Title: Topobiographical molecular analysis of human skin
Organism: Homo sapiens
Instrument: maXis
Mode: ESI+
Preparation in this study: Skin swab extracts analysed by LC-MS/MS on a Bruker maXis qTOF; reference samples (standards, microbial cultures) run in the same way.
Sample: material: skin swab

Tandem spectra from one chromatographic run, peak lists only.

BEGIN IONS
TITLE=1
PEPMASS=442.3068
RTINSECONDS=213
103.0765 10
135.0772 10
139.0339 10
139.9543 10
146.9908 12
161.1168 10
165.0495 10
173.1186 32
187.0768 10
209.1279 12
217.1375 20
251.0692 10
266.1616 11
340.1316 11
353.6614 14
425.2715 34
426.2575 11
442.3014 100
END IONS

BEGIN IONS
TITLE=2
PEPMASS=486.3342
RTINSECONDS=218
95.0518 5
103.0770 6
129.0901 7
133.0852 8
147.1008 17
149.1051 5
153.0686 5
165.1133 5
173.1187 12
177.1126 6
191.1272 14
217.1373 5
221.1439 6
323.2058 7
341.1698 5
469.3023 9
470.2994 7
486.3278 100
END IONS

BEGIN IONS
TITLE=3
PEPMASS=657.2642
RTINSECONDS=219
153.0514 13
181.0497 100
182.0533 22
189.0917 7
199.0591 14
221.1384 10
245.0789 7
297.1507 9
298.1573 7
301.1070 7
321.1461 9
339.1556 16
343.1003 57
344.1073 20
345.2214 8
363.1650 8
388.1312 10
551.2725 7
END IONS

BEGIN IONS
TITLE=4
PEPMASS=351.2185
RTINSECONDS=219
109.0980 6
116.0713 5
139.0737 5
143.0833 5
173.0807 5
175.0085 5
189.0535 7
198.1008 5
209.1241 5
217.0847 5
268.0559 5
277.2012 5
279.1277 5
281.9950 5
290.0679 5
310.2636 5
349.2010 13
351.2142 100
END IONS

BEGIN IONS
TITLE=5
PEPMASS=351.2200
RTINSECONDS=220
96.0897 15
97.0666 30
102.0956 17
107.0848 15
123.0414 17
149.0905 16
165.1313 19
168.1107 15
179.1090 17
198.0785 15
251.1259 15
265.0827 15
289.1951 15
294.0705 15
295.1796 15
299.2053 27
333.2094 19
349.1980 100
END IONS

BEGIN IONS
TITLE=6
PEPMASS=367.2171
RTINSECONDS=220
111.0693 8
113.0602 7
137.1089 7
151.0316 8
151.0682 7
166.1010 12
195.0992 100
195.1403 10
196.1026 17
208.1105 7
225.1077 12
232.1201 8
249.1513 7
262.0583 7
275.1707 9
336.1650 10
365.1354 57
365.1939 31
END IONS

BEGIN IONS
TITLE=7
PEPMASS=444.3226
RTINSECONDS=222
103.0764 14
107.0786 8
123.0818 8
131.1078 12
147.1004 11
199.0674 8
221.1472 8
237.1759 9
249.0759 8
299.1026 8
323.2076 8
334.1667 9
353.2129 12
385.2359 11
424.1871 9
427.2886 47
428.2950 14
444.3170 100
END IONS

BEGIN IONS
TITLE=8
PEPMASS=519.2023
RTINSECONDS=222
121.0981 3
175.9962 3
229.0833 3
324.1037 3
324.1789 3
351.2167 3
358.0607 3
399.2751 4
405.1802 3
442.5039 3
451.2583 3
462.1605 4
479.5586 4
484.1059 3
499.1597 3
508.0077 3
516.2692 5
519.1962 100
END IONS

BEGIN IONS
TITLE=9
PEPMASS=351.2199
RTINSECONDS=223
103.0752 100
111.0755 12
121.0959 13
133.0956 13
147.1027 73
191.1250 20
192.0943 14
203.0506 11
209.1384 11
211.1360 34
212.1421 11
246.0976 11
251.1667 16
297.1913 13
299.2065 11
309.1264 13
318.1042 12
349.1958 81
END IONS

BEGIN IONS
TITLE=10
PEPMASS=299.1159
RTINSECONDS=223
97.1038 33
103.0761 100
104.0818 41
110.0720 36
124.0409 38
127.0705 36
133.0697 35
137.0506 35
155.1033 33
175.1036 36
183.0941 35
239.2407 57
257.2473 52
258.2518 49
267.1647 36
270.8952 35
271.0787 46
275.2562 59
END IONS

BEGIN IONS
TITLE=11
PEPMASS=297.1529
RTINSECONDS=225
99.0807 26
139.0727 20
143.0875 20
158.9763 48
171.0674 21
200.0850 22
209.1174 37
211.0720 39
218.0730 35
223.0713 29
223.1312 22
237.0893 98
239.2395 30
250.0976 20
257.2460 46
279.1349 100
280.1384 30
295.1508 40
END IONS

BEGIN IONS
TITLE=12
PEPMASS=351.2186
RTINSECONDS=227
97.0646 2
103.0811 2
233.1211 2
246.0697 2
248.9943 2
249.1449 2
250.9243 2
256.1698 2
265.1279 2
273.1152 2
275.1956 2
296.0854 2
308.1695 2
317.0804 2
317.2064 2
349.1656 5
349.2006 12
351.2148 100
END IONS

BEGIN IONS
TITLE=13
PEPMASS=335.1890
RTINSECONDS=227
123.0774 6
149.0686 5
150.0606 7
175.0716 5
241.1946 7
247.0749 7
272.1402 6
282.2287 5
287.0790 6
295.2102 6
298.1656 6
317.2397 7
333.1681 5
333.2085 5
335.1843 100
END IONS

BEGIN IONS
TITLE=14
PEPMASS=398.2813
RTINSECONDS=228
102.8644 7
103.0753 100
135.1165 7
147.1023 100
148.1063 9
165.1134 7
195.1069 7
208.1219 7
209.1210 7
235.1527 13
237.0228 7
256.1412 7
258.0762 9
267.1096 7
308.2393 7
319.1726 7
357.0495 7
396.2576 7
END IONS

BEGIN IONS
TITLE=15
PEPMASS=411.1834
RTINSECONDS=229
125.0949 3
133.1041 2
197.0761 3
215.0222 3
217.0838 100
218.0874 14
223.0837 3
227.1195 2
230.0924 3
235.0899 3
245.1369 3
251.1069 2
305.0555 4
311.1115 2
331.0591 3
373.2207 3
409.2217 3
409.2552 5
END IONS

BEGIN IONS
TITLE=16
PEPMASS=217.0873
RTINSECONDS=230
95.0440 7
105.0352 7
106.0380 7
115.9812 8
116.0712 7
121.0215 7
135.1181 11
153.1271 10
155.0662 11
158.0376 7
171.1389 7
173.0833 10
174.1336 8
187.0766 7
199.1344 7
201.1158 13
207.0533 7
217.0842 100
END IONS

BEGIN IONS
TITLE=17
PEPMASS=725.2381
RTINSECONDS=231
111.0419 10
131.0546 11
173.1381 11
293.0550 10
301.1077 11
305.0916 11
328.0521 15
361.0907 30
386.0967 14
389.0889 53
390.0892 15
391.0923 11
397.2155 10
404.1115 12
419.1349 100
420.1367 38
527.6310 10
725.2315 71
END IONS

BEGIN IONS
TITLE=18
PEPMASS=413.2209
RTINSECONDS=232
111.0649 60
112.0898 69
123.0817 60
147.0767 100
156.1016 60
169.0847 71
180.0413 63
181.0484 60
203.0732 66
227.1793 60
236.1297 94
275.1228 66
289.1508 66
295.1007 69
343.1851 91
377.2180 66
399.1953 69
411.1791 83
END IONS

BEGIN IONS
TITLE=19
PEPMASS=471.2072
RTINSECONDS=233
137.0593 11
147.0421 7
153.0612 5
177.0552 5
202.0912 5
207.0814 7
210.1169 5
215.8851 5
235.0735 12
236.0807 7
240.0729 5
263.0728 5
267.1046 7
303.1050 5
309.1475 100
309.8326 5
310.1531 19
469.2377 6
END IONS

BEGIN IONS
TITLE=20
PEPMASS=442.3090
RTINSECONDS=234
103.0499 18
103.0746 39
109.0502 17
115.0560 19
123.0464 17
147.1015 100
148.1026 26
151.0403 21
174.1258 19
187.0739 22
191.1279 22
295.1793 26
325.1638 18
374.1161 20
394.1191 19
425.1537 22
425.2849 24
426.2572 20
END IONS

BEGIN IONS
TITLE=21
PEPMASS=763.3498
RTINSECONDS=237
119.0865 50
129.0684 52
147.0413 54
181.1019 50
185.0724 54
228.1092 67
242.1401 52
357.1167 52
405.2560 57
497.1003 50
542.9526 54
549.3365 52
558.1459 100
573.7202 63
619.6884 54
677.1240 57
689.8478 50
737.2343 61
END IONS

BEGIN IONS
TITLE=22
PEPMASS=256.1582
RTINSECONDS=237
105.0339 14
106.0365 3
117.0930 3
163.0756 100
164.0786 13
239.1280 3
END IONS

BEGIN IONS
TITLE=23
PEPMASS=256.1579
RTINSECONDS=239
95.0866 3
105.0341 29
106.0390 4
117.0879 5
118.0739 2
125.0952 2
129.0594 2
162.9997 2
163.0755 100
164.0792 17
239.1281 5
END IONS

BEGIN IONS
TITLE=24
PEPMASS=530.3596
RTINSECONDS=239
103.0767 7
115.0816 6
147.1005 10
171.1024 8
173.1172 8
197.1058 6
214.0896 5
261.1126 9
313.1628 5
359.1411 5
386.2493 5
415.1677 7
438.2648 6
527.1972 7
527.2587 9
528.1939 6
528.3302 5
530.3533 100
END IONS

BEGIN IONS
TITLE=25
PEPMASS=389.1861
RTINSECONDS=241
114.0632 3
123.0465 3
139.0104 3
155.0710 28
156.0778 3
173.0808 11
206.1104 4
217.1085 9
228.0966 3
236.0806 5
265.1797 3
345.1544 7
345.1868 3
351.2254 4
367.1313 3
371.2094 4
387.1411 4
389.1809 100
END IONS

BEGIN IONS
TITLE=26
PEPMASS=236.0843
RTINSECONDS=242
105.0334 8
111.0442 2
117.0905 4
123.0079 2
123.1171 2
141.0234 3
145.0153 2
155.0713 5
159.0296 2
163.0282 3
163.0759 61
173.0842 2
181.0645 2
214.0830 5
217.1114 4
219.1404 1
230.2251 1
236.0809 100
END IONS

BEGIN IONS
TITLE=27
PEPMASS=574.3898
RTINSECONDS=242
103.0767 82
142.1431 55
147.1034 100
149.0686 51
149.1001 45
151.1146 43
159.0992 45
212.1393 61
251.1353 57
255.0604 43
260.0794 45
261.1161 45
336.1735 43
337.1033 43
340.1462 43
360.2120 51
551.5945 49
571.8317 47
END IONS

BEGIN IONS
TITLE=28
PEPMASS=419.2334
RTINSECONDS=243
97.1008 6
157.0883 7
171.0998 9
189.1152 8
192.0778 6
213.1112 50
214.1175 17
227.1288 52
228.1279 9
231.1227 53
245.1392 38
246.1431 8
383.2074 30
384.2071 8
401.2177 100
402.2170 26
403.2234 8
419.2372 12
END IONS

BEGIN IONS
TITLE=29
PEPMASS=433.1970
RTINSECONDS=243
111.0445 37
113.0600 30
114.0629 11
127.0771 15
155.0697 100
156.0729 13
173.0813 26
217.1056 45
227.1290 30
231.1214 17
243.1183 10
245.1341 12
345.1510 14
389.1801 73
390.1816 17
401.2142 21
413.2187 21
414.2197 10
END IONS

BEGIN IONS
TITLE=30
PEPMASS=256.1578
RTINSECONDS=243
105.0336 31
106.0391 6
109.1000 4
117.0911 12
121.0981 3
140.1166 4
148.0484 4
163.0754 100
164.0784 20
166.0573 3
175.9803 4
178.1682 3
187.1447 3
206.0989 4
216.0810 4
239.1292 8
247.0766 3
249.1040 3
END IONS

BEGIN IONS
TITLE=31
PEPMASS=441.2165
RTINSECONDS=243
103.0721 9
125.0593 8
139.0103 7
188.0732 7
213.1568 7
215.1148 9
217.0846 9
219.0899 9
241.1913 10
245.1379 8
246.1631 7
261.1143 10
311.0414 8
337.1095 9
342.1657 7
378.8649 8
403.2526 12
441.2111 100
END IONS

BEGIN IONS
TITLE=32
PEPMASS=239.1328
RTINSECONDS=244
105.0342 52
106.0389 5
107.0374 3
109.1000 5
117.0694 5
117.0900 7
123.0450 5
124.0387 4
139.0502 4
151.0779 3
161.1319 3
163.0761 100
164.0791 12
210.1430 3
220.1094 3
220.1772 4
222.0920 4
229.0802 3
END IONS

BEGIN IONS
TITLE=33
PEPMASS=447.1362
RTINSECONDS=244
155.0707 15
207.0679 14
226.0451 11
229.1193 11
241.0712 17
285.0296 15
303.0540 13
313.0337 13
328.0507 29
331.0430 12
341.0284 14
343.0836 15
346.0714 15
355.0461 13
361.0929 18
399.0649 12
429.1203 14
433.2077 100
END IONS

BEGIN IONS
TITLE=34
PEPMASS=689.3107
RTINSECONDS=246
119.0850 62
163.0759 70
174.0865 70
217.0993 100
218.1104 78
257.1012 86
315.0550 62
345.1437 65
349.1978 76
359.1385 68
387.2267 62
455.3132 62
478.1271 65
498.5067 62
499.9549 70
515.2873 76
651.3043 76
670.0707 73
END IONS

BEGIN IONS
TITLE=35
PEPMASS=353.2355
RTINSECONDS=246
119.0806 30
141.0218 26
161.0183 26
163.0302 27
165.1261 24
185.9743 26
195.1207 24
241.1266 34
255.0985 28
266.1258 27
289.1096 29
300.1082 30
307.0396 27
335.2577 29
345.1327 27
351.1740 28
351.2157 100
351.6713 30
END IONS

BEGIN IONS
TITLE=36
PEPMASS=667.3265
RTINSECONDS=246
111.0425 26
127.0759 10
155.0699 25
173.0802 29
217.1056 44
235.1207 10
261.1336 13
262.1373 11
323.1709 21
364.2229 9
389.1884 14
390.1886 9
433.2071 100
434.2133 13
477.2274 13
539.2728 10
649.3068 65
650.3083 21
END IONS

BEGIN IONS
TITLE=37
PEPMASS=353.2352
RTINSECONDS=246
101.0596 4
107.0519 4
119.0858 5
137.0926 6
141.0738 5
145.0999 6
147.1138 5
148.0581 5
163.0213 4
163.1089 4
229.1134 6
237.0841 4
278.1156 4
289.1177 7
289.1848 4
325.1390 5
351.2121 18
353.2303 100
END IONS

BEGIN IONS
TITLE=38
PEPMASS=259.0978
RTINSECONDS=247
113.0581 24
149.1366 26
169.0943 22
172.0569 32
179.1010 24
187.0414 22
189.1191 25
203.0366 22
212.1133 26
217.0320 26
240.2353 25
257.2422 16
259.0944 100
END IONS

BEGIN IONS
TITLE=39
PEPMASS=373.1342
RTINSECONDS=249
125.0226 27
143.0309 31
153.0189 100
163.0783 45
171.0308 29
171.0958 27
182.1227 26
185.1103 33
197.0583 51
248.0663 29
259.1630 27
269.0853 27
287.0888 36
287.1461 31
299.0552 61
327.0429 48
327.1484 29
343.0836 31
END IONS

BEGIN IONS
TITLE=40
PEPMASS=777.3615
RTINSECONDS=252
105.0700 5
156.0867 5
209.0809 6
261.1577 5
263.1498 6
365.1453 6
371.1649 5
428.2504 6
441.2416 6
500.3061 5
515.7928 6
520.7943 6
559.5749 5
589.7119 5
675.6713 6
723.2233 5
762.4236 6
777.3527 100
END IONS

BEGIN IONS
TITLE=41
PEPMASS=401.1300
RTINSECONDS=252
185.1131 46
203.0751 56
211.0749 56
217.0893 46
252.1412 44
256.0774 63
257.0402 56
259.0415 50
268.0721 50
272.0699 56
297.0691 83
311.0541 87
325.0696 60
339.0855 69
343.0824 100
357.1042 54
365.2224 88
367.2656 65
END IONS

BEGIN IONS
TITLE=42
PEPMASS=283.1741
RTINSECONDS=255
95.9805 6
107.0498 100
107.0826 6
108.0547 8
125.0637 5
125.0904 4
133.0690 11
135.1163 5
141.1681 5
147.0801 14
151.1511 4
159.0765 5
161.0978 5
183.0709 5
189.1277 22
190.1352 5
191.1365 7
219.1487 5
END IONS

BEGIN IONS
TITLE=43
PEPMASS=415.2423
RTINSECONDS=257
125.0959 32
177.0500 16
189.1128 32
206.0732 17
211.1297 18
227.1282 100
229.1102 14
245.1360 16
261.1191 12
262.0645 12
262.1086 13
307.2520 12
309.1682 13
361.2728 13
365.2477 13
379.2635 13
397.2233 63
413.1869 15
END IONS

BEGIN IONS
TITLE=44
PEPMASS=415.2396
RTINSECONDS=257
97.1077 5
107.0861 7
125.0993 8
135.0794 5
171.0996 22
189.1133 18
210.1545 4
216.8884 5
227.1274 39
263.0955 5
295.1964 4
311.1150 5
321.1664 4
377.0830 5
377.2220 5
395.2224 5
397.2245 14
415.2338 100
END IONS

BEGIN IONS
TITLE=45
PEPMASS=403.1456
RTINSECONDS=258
215.1217 42
229.1389 36
231.1214 43
242.1056 55
260.1218 100
276.0839 47
278.1284 84
286.0826 46
295.1725 34
301.0741 38
315.0902 40
343.1768 40
357.0586 33
371.2069 39
373.0873 37
385.2201 35
386.2218 40
401.2604 36
END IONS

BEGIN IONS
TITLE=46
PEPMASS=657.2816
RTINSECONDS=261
145.0974 14
146.0930 11
153.0932 9
160.0786 9
171.1167 10
177.1135 9
223.1294 10
311.2026 11
322.8663 11
331.1856 11
335.1739 14
341.2138 10
351.1084 10
373.1668 11
435.2565 10
655.3329 10
655.3851 16
657.2771 100
END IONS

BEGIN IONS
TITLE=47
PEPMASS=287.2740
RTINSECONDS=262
105.0699 7
113.0623 4
137.0507 4
143.1071 9
145.1221 8
154.1405 5
155.1071 4
181.0966 4
181.1246 5
189.1215 4
205.1866 8
209.1269 6
226.2165 100
227.2189 16
270.2416 17
271.2476 7
285.2760 8
287.2698 48
END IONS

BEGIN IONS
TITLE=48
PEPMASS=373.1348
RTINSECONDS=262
153.0170 40
163.0742 35
239.0753 42
255.0620 33
267.0638 33
268.0734 37
285.0756 41
295.0615 41
296.0656 38
297.0735 50
298.0461 39
299.0549 56
311.0920 39
313.0681 51
315.0840 56
327.0528 100
329.1001 37
343.0805 49
END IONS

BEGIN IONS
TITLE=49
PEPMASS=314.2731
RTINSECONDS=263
106.0687 9
108.0828 8
132.0854 15
143.1118 12
149.0602 51
155.1071 12
157.0859 10
179.1434 9
209.1183 9
248.2371 8
259.1677 10
274.1576 8
276.2325 14
278.2478 100
279.2505 26
294.2127 10
295.2256 11
297.2612 9
END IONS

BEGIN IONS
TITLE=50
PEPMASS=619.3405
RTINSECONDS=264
124.0830 38
133.0867 46
146.1032 37
151.1170 33
155.1062 37
165.0801 37
168.1085 32
190.1265 33
203.0528 80
203.0847 32
221.1400 55
251.1555 36
295.2205 40
325.2035 40
365.0973 51
457.2780 100
458.2761 40
477.2755 33
END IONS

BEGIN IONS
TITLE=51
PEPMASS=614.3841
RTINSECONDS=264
102.0674 5
127.0381 8
163.0593 20
167.1403 5
175.0953 8
177.1189 5
199.1263 5
237.2207 10
255.2318 100
256.2333 22
264.1577 8
273.2411 31
274.2422 12
301.8502 5
325.1129 7
407.2599 5
611.2891 7
611.3416 9
END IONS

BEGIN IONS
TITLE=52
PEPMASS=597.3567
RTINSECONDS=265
99.0481 4
121.1091 5
146.0522 4
163.0592 13
164.0625 4
173.0938 5
199.1319 5
219.2126 5
237.2193 11
249.1104 5
255.2321 100
256.2328 12
273.2437 10
443.2738 5
446.2381 5
542.3464 5
595.3365 6
597.3578 6
END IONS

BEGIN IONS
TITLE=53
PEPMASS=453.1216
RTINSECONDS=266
147.1283 5
149.0226 5
165.0955 5
197.9722 5
209.1414 6
214.1043 8
262.1453 6
295.2255 6
327.1173 6
351.2578 6
404.1445 9
419.2349 6
423.0709 10
433.2178 6
440.1003 7
451.2305 11
451.2638 19
453.1163 100
END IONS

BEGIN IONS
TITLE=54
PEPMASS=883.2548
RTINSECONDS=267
95.0441 5
135.0795 5
149.1391 5
177.0952 5
195.1014 6
241.1422 6
408.0550 6
423.0688 79
424.0789 14
425.0669 6
438.0842 8
453.1162 100
454.1209 26
455.1153 7
471.1160 10
482.3012 6
632.7137 7
883.2422 23
END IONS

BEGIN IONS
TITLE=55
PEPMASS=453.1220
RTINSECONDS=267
161.1320 44
165.0904 40
175.0770 56
183.0982 39
190.1541 44
197.0223 39
212.1394 42
213.1106 61
217.1142 40
237.1485 42
238.1875 44
255.1400 39
309.1931 40
351.1759 40
393.0941 39
423.0745 100
451.1831 51
451.2405 70
END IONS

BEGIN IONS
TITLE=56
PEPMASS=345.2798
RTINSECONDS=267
105.0352 3
163.0770 5
226.2169 100
227.2199 17
291.1985 3
345.2753 35
END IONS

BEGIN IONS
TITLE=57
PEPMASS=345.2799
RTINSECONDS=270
163.0762 8
226.2167 100
227.2192 17
228.2219 3
299.2668 2
END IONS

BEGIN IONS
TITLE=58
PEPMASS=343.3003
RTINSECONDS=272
105.0355 4
107.0910 3
155.1073 2
163.0739 11
173.1031 5
175.1217 2
185.1187 2
199.0787 2
215.1354 2
226.2190 21
227.2208 3
238.2212 2
240.2322 100
241.2380 16
316.1820 3
318.1648 2
END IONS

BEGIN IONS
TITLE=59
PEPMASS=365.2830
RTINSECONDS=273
126.0528 10
130.0166 2
157.1242 2
217.1140 2
232.0689 2
235.1349 2
240.2320 5
241.2279 2
262.2128 20
263.2143 2
274.8592 2
275.2038 2
297.1262 2
307.2722 15
308.2780 5
317.2680 2
362.7737 2
365.2787 100
END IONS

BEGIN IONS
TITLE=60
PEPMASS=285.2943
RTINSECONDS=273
95.0828 9
103.0762 10
106.0891 8
111.1216 7
128.0788 7
139.1088 8
142.0080 7
165.0928 8
203.1810 9
224.1391 8
237.0993 7
239.1978 8
240.2340 58
241.2356 20
243.2274 7
271.1472 8
285.2903 100
END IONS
